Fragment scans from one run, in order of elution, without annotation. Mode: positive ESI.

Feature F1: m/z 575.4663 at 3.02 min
59.0631 | 0.02; 95.0858 | 0.01; 149.0233 | 0.10; 150.0256 | 0.05; 161.1360 | 0.01; 171.1077 | 0.01; 205.0849 | 0.07; 206.0862 | 0.04; 265.2260 | 0.02; 279.1613 | 0.11; 280.1616 | 0.16; 301.2544 | 0.01; 333.2882 | 0.01; 387.3519 | 0.03; 433.1561 | 0.05; 461.3792 | 0.02; 475.3805 | 0.03; 515.2404 | 0.02; 521.4427 | 0.03; 539.4509 | 0.12; 557.4586 | 0.23; 575.4656 | 1.00

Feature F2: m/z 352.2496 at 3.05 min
74.0965 | 1.00; 201.0468 | 0.07; 352.2513 | 0.77

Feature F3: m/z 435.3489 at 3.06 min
88.1101 | 0.05; 157.0887 | 0.03; 183.0354 | 0.32; 229.0030 | 0.40; 261.0447 | 0.17; 301.1459 | 0.09; 367.2775 | 0.20; 377.1332 | 0.05; 417.3787 | 0.08; 418.3458 | 0.05; 435.3478 | 1.00

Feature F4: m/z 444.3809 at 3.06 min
59.0619 | 0.19; 88.1101 | 0.02; 185.1059 | 0.04; 185.1178 | 0.04; 309.2146 | 0.03; 310.2194 | 0.03; 323.2283 | 0.08; 324.2281 | 0.10; 324.2504 | 0.05; 338.9232 | 0.02; 363.2885 | 0.05; 363.3308 | 0.05; 363.3716 | 0.04; 381.3727 | 0.20; 384.2547 | 0.13; 391.3703 | 0.04; 395.3199 | 0.04; 395.3494 | 0.05; 409.3637 | 0.31; 427.3503 | 0.03; 427.3840 | 0.15; 444.3811 | 1.00

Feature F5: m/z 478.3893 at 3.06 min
88.1126 | 0.72; 167.9896 | 0.05; 418.3530 | 0.03; 461.1357 | 0.03; 478.3931 | 1.00

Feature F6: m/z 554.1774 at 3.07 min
207.0322 | 0.08; 223.0621 | 0.21; 266.9993 | 0.13; 281.0511 | 0.24; 297.0868 | 0.05; 355.0695 | 0.55; 371.1006 | 1.00; 519.4512 | 0.04; 537.1525 | 0.11; 554.1818 | 0.15

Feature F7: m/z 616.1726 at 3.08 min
264.2315 | 0.02; 281.2459 | 0.05; 282.2492 | 0.07; 283.2505 | 0.05; 299.2421 | 0.02; 301.2672 | 0.02; 317.2663 | 0.07; 318.2794 | 0.02; 319.2831 | 0.03; 440.3517 | 0.06; 539.2896 | 0.05; 556.2177 | 0.04; 557.1713 | 0.13; 563.4954 | 0.08; 580.5120 | 0.02; 581.4911 | 0.05; 581.5167 | 0.05; 598.5200 | 0.02; 599.3680 | 0.04; 599.5182 | 0.09; 599.5383 | 0.03; 616.1793 | 1.00

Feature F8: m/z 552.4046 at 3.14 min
59.0595 | 0.02; 86.0985 | 0.02; 119.0845 | 0.01; 184.0726 | 0.25; 198.0875 | 0.03; 309.2419 | 0.01; 476.2177 | 0.04; 494.2533 | 0.05; 511.1669 | 0.02; 516.4297 | 0.02; 517.4438 | 0.04; 534.4108 | 0.06; 534.4486 | 0.10; 534.5002 | 0.03; 535.3356 | 0.06; 535.4636 | 0.03; 535.5289 | 0.02; 552.4059 | 1.00

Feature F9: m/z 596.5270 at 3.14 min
219.1710 | 0.06; 403.3579 | 0.09; 525.4748 | 0.07; 543.3752 | 0.06; 543.4767 | 0.20; 560.4646 | 0.06; 561.4871 | 1.00; 578.4933 | 0.05; 579.4936 | 0.44

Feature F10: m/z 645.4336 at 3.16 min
301.1405 | 1.00; 367.2801 | 0.09; 367.2978 | 0.05; 585.3821 | 0.06

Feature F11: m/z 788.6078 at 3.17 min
184.0745 | 0.09; 309.2079 | 0.19; 310.2094 | 0.22; 383.2474 | 0.12; 384.2445 | 0.08; 401.2601 | 0.06; 443.2695 | 1.00; 444.2746 | 0.96; 636.5021 | 0.12; 654.5137 | 0.19; 668.5116 | 0.10; 668.5422 | 0.06; 728.5410 | 0.80; 770.5345 | 0.06; 771.4899 | 0.05; 771.5818 | 0.04

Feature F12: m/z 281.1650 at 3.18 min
121.0288 | 0.04; 149.0223 | 0.55; 150.0251 | 0.87; 151.0279 | 1.00; 206.0915 | 0.08; 207.0932 | 0.17; 281.1657 | 0.23

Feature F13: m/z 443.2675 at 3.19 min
309.2090 | 0.45; 323.2253 | 1.00; 383.2476 | 0.26; 443.2616 | 0.83

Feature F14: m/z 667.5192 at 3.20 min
309.2105 | 0.16; 323.2245 | 0.14; 383.2487 | 0.04; 607.5004 | 0.14; 649.5164 | 0.01; 667.5201 | 1.00

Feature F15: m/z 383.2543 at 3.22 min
301.1414 | 0.08; 323.2263 | 1.00; 341.2336 | 0.06; 383.2549 | 0.55

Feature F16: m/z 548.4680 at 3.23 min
119.0847 | 0.23; 133.0645 | 0.05; 215.1877 | 0.04; 251.1993 | 0.12; 263.1252 | 0.06; 279.2305 | 0.15; 307.1154 | 0.05; 397.1949 | 0.11; 531.2734 | 1.00; 531.4076 | 0.06; 531.4374 | 0.19; 531.4596 | 0.09

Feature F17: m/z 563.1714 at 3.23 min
104.1073 | 0.01; 117.0113 | 0.08; 147.1159 | 0.01; 221.1782 | 0.01; 285.1557 | 0.01; 285.1693 | 0.02; 383.2470 | 0.01; 443.1692 | 0.06; 443.1966 | 0.02; 443.2681 | 0.06; 481.2097 | 0.02; 503.2010 | 0.05; 503.2151 | 0.02; 507.1128 | 0.02; 509.4675 | 0.04; 527.4688 | 0.05; 527.5051 | 0.05; 533.1659 | 0.14; 545.4606 | 0.02; 545.5043 | 0.18; 546.2776 | 0.03; 563.1737 | 1.00

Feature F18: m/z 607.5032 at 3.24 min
165.0928 | 0.04; 301.1410 | 1.00; 323.2262 | 0.52; 329.2439 | 0.74; 431.3908 | 0.14; 547.2343 | 0.05; 607.4979 | 0.82

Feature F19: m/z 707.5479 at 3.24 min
184.0746 | 0.09; 317.1160 | 0.34; 328.2954 | 0.29; 345.3008 | 0.29; 345.3099 | 0.07; 346.3030 | 0.42; 353.1964 | 0.11; 362.3243 | 0.14; 363.2816 | 0.18; 363.3256 | 0.30; 363.3544 | 0.07; 367.2776 | 0.10; 374.0875 | 0.05; 429.2415 | 1.00; 429.2841 | 0.05; 647.3751 | 0.16; 647.4244 | 0.13; 647.4506 | 0.10; 647.4738 | 0.24; 672.4828 | 0.13; 689.3704 | 0.49; 690.4683 | 0.10

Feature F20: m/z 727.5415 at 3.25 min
309.2104 | 0.11; 323.2259 | 0.11; 383.2522 | 0.06; 443.2671 | 0.17; 607.4995 | 0.16; 667.5156 | 1.00; 727.5486 | 0.07

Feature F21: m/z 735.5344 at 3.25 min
59.0676 | 0.10; 389.9908 | 0.17; 429.2282 | 0.13; 429.2408 | 0.70; 451.2661 | 0.36; 675.4783 | 0.11; 675.5157 | 1.00; 675.5627 | 0.33; 691.4554 | 0.34

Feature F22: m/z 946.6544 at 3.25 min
601.3801 | 0.04; 602.3571 | 1.00; 946.6448 | 0.12

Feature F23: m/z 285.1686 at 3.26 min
100.0423 | 0.11; 131.0724 | 0.05; 142.0868 | 0.02; 142.0939 | 0.05; 155.0267 | 0.07; 155.0367 | 0.07; 181.0186 | 0.17; 184.1034 | 0.10; 201.1156 | 0.04; 201.1274 | 0.06; 212.1394 | 0.04; 229.1034 | 0.03; 243.1268 | 0.15; 249.1888 | 0.07; 285.1680 | 1.00

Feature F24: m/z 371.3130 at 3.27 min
59.0617 | 1.00; 88.1111 | 0.11; 101.0641 | 0.08; 111.0431 | 0.24; 121.1000 | 0.07; 129.0544 | 0.30; 145.0985 | 0.04; 147.0525 | 0.06; 149.1334 | 0.10; 199.1359 | 0.07; 241.1765 | 0.16; 259.1928 | 0.22; 268.9740 | 0.14; 269.1221 | 0.11; 330.2495 | 0.63; 340.1861 | 0.09; 353.2738 | 0.09; 354.2905 | 0.21; 354.3394 | 0.51; 354.3676 | 0.09; 355.2091 | 0.13

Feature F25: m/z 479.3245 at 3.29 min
59.0622 | 0.19; 88.1124 | 0.39; 89.1167 | 0.10; 413.2721 | 0.02; 479.3274 | 1.00

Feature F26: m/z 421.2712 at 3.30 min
59.0629 | 0.07; 113.0005 | 0.19; 143.1194 | 0.07; 169.0256 | 1.00; 198.9598 | 0.04; 257.0021 | 0.16; 339.1997 | 0.13; 361.0159 | 0.06; 385.2892 | 0.06; 403.3545 | 0.08; 404.3401 | 0.11; 421.2701 | 0.64

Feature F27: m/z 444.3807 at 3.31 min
59.0629 | 0.31; 71.0864 | 0.02; 185.1180 | 0.05; 310.2074 | 0.03; 323.2199 | 0.04; 324.2308 | 0.34; 363.2909 | 0.05; 363.3636 | 0.13; 381.3804 | 0.01; 383.2722 | 0.06; 384.2427 | 0.08; 384.2569 | 0.16; 391.3485 | 0.16; 395.3120 | 0.04; 395.3546 | 0.02; 409.2722 | 0.07; 409.3586 | 0.06; 427.2895 | 0.07; 427.3143 | 0.04; 427.3760 | 0.25; 444.3785 | 1.00

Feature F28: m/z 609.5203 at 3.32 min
59.0627 | 0.17; 123.1199 | 0.03; 149.0206 | 0.04; 314.1525 | 0.02; 331.1783 | 0.04; 413.2622 | 0.05; 489.2557 | 0.05; 489.3594 | 0.04; 549.1989 | 0.04; 549.3090 | 0.04; 556.4425 | 0.07; 573.4777 | 0.13; 574.4875 | 0.37; 574.5328 | 0.03; 592.4657 | 0.07; 592.5062 | 0.18; 609.5128 | 1.00

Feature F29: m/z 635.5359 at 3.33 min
59.0629 | 0.08; 184.0691 | 0.01; 210.1154 | 0.01; 337.2094 | 0.02; 353.2143 | 0.01; 355.2151 | 0.07; 382.1512 | 0.01; 413.2607 | 0.02; 511.9111 | 0.01; 531.2411 | 0.01; 553.2542 | 0.02; 573.3932 | 0.01; 575.4008 | 0.03; 618.4260 | 0.03; 635.5362 | 1.00

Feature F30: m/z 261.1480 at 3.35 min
98.9759 | 1.00; 99.9789 | 0.29; 124.1095 | 0.10; 140.0032 | 0.24; 141.0476 | 0.14; 158.9998 | 0.15; 159.0277 | 0.07; 160.0374 | 0.29; 200.0236 | 0.04; 200.0556 | 0.04; 201.0600 | 0.04; 201.0700 | 0.08

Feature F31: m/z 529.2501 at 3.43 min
59.0680 | 0.02; 113.0955 | 0.19; 251.1163 | 0.02; 256.2664 | 0.23; 271.2041 | 0.01; 335.1738 | 0.05; 361.0972 | 0.04; 409.2561 | 0.04; 409.4032 | 0.03; 417.1373 | 0.03; 417.1573 | 0.11; 418.0386 | 0.03; 434.0685 | 0.01; 469.2792 | 0.07; 469.2899 | 0.04; 512.4650 | 0.09; 529.2438 | 1.00

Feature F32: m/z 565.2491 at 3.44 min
59.0617 | 0.04; 215.1377 | 0.04; 223.0497 | 0.06; 223.0622 | 0.02; 271.2179 | 0.02; 279.1165 | 0.10; 356.0710 | 0.04; 453.1284 | 0.09; 509.1853 | 0.34; 547.4890 | 0.04; 547.5201 | 0.02; 548.4587 | 0.02; 565.2508 | 1.00

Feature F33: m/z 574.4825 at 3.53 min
149.0230 | 0.31; 205.0855 | 0.23; 277.2142 | 0.13; 279.1588 | 0.64; 279.2308 | 0.12; 473.3602 | 0.04; 487.3808 | 0.03; 521.4367 | 0.06; 539.4468 | 0.10; 557.4576 | 0.72; 574.4769 | 1.00

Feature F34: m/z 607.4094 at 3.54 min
59.0621 | 0.04; 165.0904 | 0.13; 184.0711 | 0.02; 217.1014 | 0.02; 301.1416 | 0.02; 329.2498 | 0.02; 366.3270 | 0.02; 384.3163 | 0.01; 415.2807 | 0.01; 429.1007 | 0.02; 429.3639 | 0.03; 441.1821 | 0.01; 547.2357 | 0.02; 547.2604 | 0.01; 554.4106 | 0.02; 566.2477 | 0.02; 571.4352 | 0.02; 572.4799 | 0.01; 589.5069 | 0.04; 590.4411 | 0.02; 590.4786 | 0.06; 607.4120 | 1.00

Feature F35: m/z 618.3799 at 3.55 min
88.1129 | 0.16; 185.0869 | 0.02; 337.2292 | 0.02; 338.2350 | 0.01; 339.3408 | 0.03; 340.3359 | 0.04; 413.2620 | 0.02; 425.3315 | 0.01; 441.3172 | 0.02; 441.3370 | 0.03; 455.3146 | 0.02; 455.3491 | 0.03; 531.2783 | 0.05; 558.1990 | 0.02; 558.3525 | 0.02; 558.3992 | 0.02; 559.1532 | 0.02; 583.4620 | 0.02; 600.4523 | 0.04; 601.3821 | 0.01; 601.5320 | 0.03; 618.3775 | 1.00

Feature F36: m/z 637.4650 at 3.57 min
59.0616 | 0.10; 59.0677 | 0.04; 89.0612 | 0.04; 337.0269 | 0.18; 353.1999 | 0.10; 393.1066 | 0.05; 449.1433 | 0.03; 464.0112 | 0.07; 525.1609 | 0.06; 525.1897 | 0.07; 577.2386 | 0.06; 577.4022 | 0.10; 578.3539 | 0.06; 581.2428 | 0.60; 601.4553 | 0.08; 619.4061 | 0.06; 619.4500 | 0.04; 619.4957 | 0.10; 628.9277 | 0.13; 628.9658 | 0.07; 635.2858 | 0.06; 637.4702 | 1.00

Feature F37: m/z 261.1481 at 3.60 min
98.9752 | 1.00; 99.9772 | 0.26; 140.0045 | 0.13; 141.0042 | 0.10; 145.1036 | 0.07; 159.0002 | 0.05; 159.0337 | 0.18; 160.0253 | 0.18; 160.0383 | 0.15; 220.0977 | 0.04; 244.1987 | 0.27; 261.1512 | 0.14

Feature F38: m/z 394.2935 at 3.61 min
113.1310 | 0.03; 149.0195 | 0.21; 150.0257 | 0.23; 151.0281 | 0.39; 152.0328 | 0.13; 167.0329 | 0.04; 169.0396 | 0.04; 282.1668 | 0.12; 377.2832 | 0.06; 377.3279 | 0.12; 394.2980 | 1.00

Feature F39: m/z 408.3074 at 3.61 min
149.0221 | 1.00; 167.0328 | 0.14; 261.1485 | 0.04; 279.1585 | 0.11; 391.2849 | 0.69

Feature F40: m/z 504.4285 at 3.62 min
165.0869 | 0.09; 391.2858 | 0.09; 428.3620 | 1.00; 446.3748 | 0.51; 469.3375 | 0.05; 469.3600 | 0.09; 504.4261 | 0.65

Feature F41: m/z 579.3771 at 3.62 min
301.1413 | 1.00; 561.4903 | 0.13

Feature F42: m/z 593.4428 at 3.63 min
133.0820 | 0.05; 177.1094 | 0.04; 205.0833 | 0.02; 279.2316 | 0.07; 280.2370 | 0.02; 298.3082 | 0.02; 458.7935 | 0.02; 533.3397 | 0.08; 540.4354 | 0.02; 540.4780 | 0.02; 557.4489 | 0.02; 558.4455 | 0.02; 558.4702 | 0.05; 575.4500 | 0.02; 575.5080 | 0.03; 576.4106 | 0.03; 576.4500 | 0.03; 576.4716 | 0.07; 576.4977 | 0.02; 584.9235 | 0.14; 585.4281 | 0.04; 593.4481 | 1.00

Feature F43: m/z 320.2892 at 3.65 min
88.1111 | 0.14; 200.0504 | 0.14; 200.0603 | 0.98; 285.1744 | 1.00; 303.2848 | 0.17

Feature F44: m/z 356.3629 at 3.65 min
59.0623 | 1.00; 102.1227 | 0.06; 156.1007 | 0.15; 161.0981 | 0.14; 298.3153 | 0.41; 338.8705 | 0.11; 339.3343 | 0.68

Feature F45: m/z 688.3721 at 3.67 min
105.0701 | 0.04; 149.0202 | 0.13; 150.0271 | 0.05; 167.0327 | 0.07; 279.1616 | 0.06; 280.1627 | 0.12; 281.1608 | 0.05; 391.2834 | 0.33; 391.3003 | 0.09; 392.2898 | 0.34; 393.2937 | 0.17; 393.3146 | 0.04; 410.3010 | 0.05; 431.2282 | 0.19; 503.3118 | 0.09; 549.2665 | 0.11; 551.2745 | 0.09; 551.2964 | 0.20; 625.4668 | 0.04; 671.3497 | 0.61; 671.4814 | 0.07; 688.3711 | 1.00

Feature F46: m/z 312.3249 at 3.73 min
55.0551 | 0.02; 88.1109 | 0.02; 91.0530 | 0.04; 149.0220 | 0.13; 175.1049 | 0.03; 193.1239 | 0.05; 205.0891 | 0.01; 256.2657 | 0.09; 295.1641 | 0.02; 295.1833 | 0.04; 295.2079 | 0.12; 295.2890 | 0.01; 312.3258 | 1.00

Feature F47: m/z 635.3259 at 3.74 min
59.0635 | 0.03; 163.1097 | 0.02; 215.1404 | 0.01; 219.1724 | 0.05; 223.0554 | 0.02; 241.1913 | 0.02; 271.2054 | 0.01; 279.1107 | 0.02; 301.1509 | 0.01; 335.1728 | 0.01; 361.0941 | 0.04; 467.1398 | 0.05; 523.2020 | 0.17; 579.2655 | 0.20; 618.4203 | 0.01; 635.3261 | 1.00

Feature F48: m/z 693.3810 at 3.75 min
59.0618 | 0.04; 301.1374 | 0.04; 302.1440 | 0.05; 303.1467 | 0.04; 413.2673 | 0.09; 414.2734 | 0.13; 415.2721 | 0.14; 633.3141 | 0.01; 633.4473 | 0.01; 657.4443 | 0.01; 693.3814 | 1.00

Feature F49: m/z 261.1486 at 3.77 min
98.9749 | 1.00; 99.9793 | 0.55; 100.9754 | 0.08; 140.0049 | 0.29; 141.0018 | 0.15; 141.0367 | 0.05; 158.9955 | 0.30; 159.0301 | 0.50; 159.9971 | 0.11; 160.0277 | 0.08; 160.0345 | 0.22; 201.0618 | 0.37; 201.0835 | 0.06; 219.0997 | 0.18; 220.0922 | 0.30; 226.1661 | 0.06; 226.1842 | 0.09; 243.1994 | 0.06; 244.1899 | 0.16

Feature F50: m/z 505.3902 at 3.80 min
57.0742 | 0.02; 59.0610 | 0.04; 89.0629 | 0.05; 115.0834 | 0.03; 117.0879 | 0.02; 133.0847 | 0.08; 134.0731 | 0.02; 149.0308 | 0.02; 150.0265 | 0.03; 177.1123 | 0.07; 362.2167 | 0.02; 370.7322 | 0.04; 392.2842 | 0.02; 397.2413 | 0.02; 447.3932 | 0.02; 469.3893 | 0.03; 487.4273 | 0.04; 488.3914 | 0.03; 496.8777 | 0.39; 497.3684 | 0.03; 505.3917 | 1.00

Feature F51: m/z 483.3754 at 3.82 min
59.0631 | 0.04; 89.0594 | 0.06; 133.0851 | 0.09; 177.1103 | 0.04; 221.1369 | 0.06; 340.2099 | 0.08; 348.7159 | 0.03; 385.3702 | 0.03; 423.3214 | 0.03; 430.3664 | 0.02; 448.3948 | 0.03; 466.3519 | 0.06; 474.8644 | 0.54; 475.3615 | 0.06; 483.3758 | 1.00

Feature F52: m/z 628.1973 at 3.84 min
207.0317 | 0.07; 223.0635 | 0.27; 266.9993 | 0.20; 281.0514 | 0.20; 297.0827 | 0.09; 341.0193 | 0.19; 355.0710 | 0.90; 371.1024 | 1.00; 429.0902 | 0.18; 445.1225 | 0.31; 593.1578 | 0.09; 611.1696 | 0.06; 628.1968 | 0.63

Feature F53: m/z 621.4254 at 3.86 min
59.0617 | 0.05; 184.0721 | 0.12; 341.2148 | 0.01; 343.2168 | 0.01; 343.2294 | 0.01; 495.1854 | 0.01; 526.2296 | 0.01; 565.2350 | 0.01; 603.4512 | 0.01; 604.3929 | 0.01; 621.4308 | 1.00

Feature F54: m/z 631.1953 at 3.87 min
223.0622 | 0.10; 224.0651 | 0.08; 225.0605 | 0.07; 267.9995 | 0.06; 282.0521 | 0.06; 343.0161 | 0.07; 344.0157 | 0.06; 355.0694 | 0.12; 356.0712 | 0.29; 357.0679 | 0.31; 358.0686 | 0.35; 371.1023 | 0.13; 372.1020 | 0.32; 373.0995 | 0.38; 374.1006 | 0.44; 432.0878 | 0.09; 446.1220 | 0.07; 447.1187 | 0.08; 448.1206 | 0.17; 596.1594 | 0.10; 614.1660 | 0.08; 631.1949 | 1.00

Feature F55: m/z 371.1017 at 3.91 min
57.0713 | 0.05; 59.0628 | 0.37; 71.0848 | 0.04; 73.0482 | 0.11; 88.1111 | 0.08; 101.0596 | 0.13; 111.0454 | 0.25; 129.0542 | 0.77; 147.0647 | 0.34; 207.0240 | 0.07; 241.1804 | 0.34; 248.9875 | 0.06; 250.9641 | 0.04; 259.1898 | 0.25; 266.9987 | 0.60; 268.2649 | 0.08; 281.0526 | 0.13; 312.3291 | 0.08; 354.3272 | 0.15; 354.3446 | 0.19; 355.0703 | 1.00; 371.1010 | 0.78

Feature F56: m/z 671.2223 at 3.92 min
59.0631 | 0.13; 60.0624 | 0.01; 184.0730 | 0.06; 301.1398 | 0.02; 319.2206 | 0.02; 393.2876 | 0.04; 393.3060 | 0.09; 611.3958 | 0.02; 611.4180 | 0.01; 611.4372 | 0.01; 612.3886 | 0.02; 627.3777 | 0.01; 630.4075 | 0.01; 635.4462 | 0.01; 639.4266 | 0.01; 653.1349 | 0.01; 654.4575 | 0.01; 671.2178 | 1.00

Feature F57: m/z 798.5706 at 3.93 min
149.0226 | 0.11; 184.0728 | 0.19; 279.1591 | 0.06; 391.2830 | 0.85; 780.5571 | 1.00; 798.5662 | 0.88

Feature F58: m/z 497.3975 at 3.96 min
59.0621 | 0.18; 104.1043 | 0.01; 184.0740 | 0.03; 219.1003 | 0.01; 261.0419 | 0.01; 377.1339 | 0.04; 413.2764 | 0.01; 414.2741 | 0.03; 415.2769 | 0.07; 429.3732 | 0.01; 437.1910 | 0.01; 437.3100 | 0.01; 444.3917 | 0.01; 447.4064 | 0.02; 453.2568 | 0.02; 462.4167 | 0.01; 479.2208 | 0.01; 479.3150 | 0.01; 479.3416 | 0.02; 479.4004 | 0.01; 480.4081 | 0.01; 497.3964 | 1.00

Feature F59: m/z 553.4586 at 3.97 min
177.0901 | 0.12; 267.2093 | 0.12; 377.3411 | 0.25; 401.2704 | 0.15; 402.2723 | 0.23; 413.2614 | 0.12; 477.2191 | 0.21; 489.4648 | 1.00; 493.2277 | 0.16; 493.2585 | 0.14; 493.2992 | 0.11; 493.3510 | 0.27; 495.2373 | 0.12; 499.4374 | 0.21; 500.4369 | 0.11; 500.4646 | 0.12; 517.4483 | 0.43; 517.4674 | 0.56; 518.4551 | 0.31; 535.4737 | 0.91; 536.3576 | 0.43; 536.4943 | 0.19

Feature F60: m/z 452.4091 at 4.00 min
59.0636 | 0.12; 135.1151 | 0.07; 174.1487 | 0.12; 177.1457 | 0.07; 205.1851 | 0.04; 239.1437 | 0.09; 249.2722 | 0.04; 305.2537 | 0.14; 337.2727 | 0.05; 399.3604 | 0.15; 417.3765 | 0.99; 434.3846 | 0.10; 435.3797 | 1.00; 452.4151 | 0.14

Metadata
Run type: pooled QC
Method: reversed-phase LC-MS QTOF positive mode
Dataset: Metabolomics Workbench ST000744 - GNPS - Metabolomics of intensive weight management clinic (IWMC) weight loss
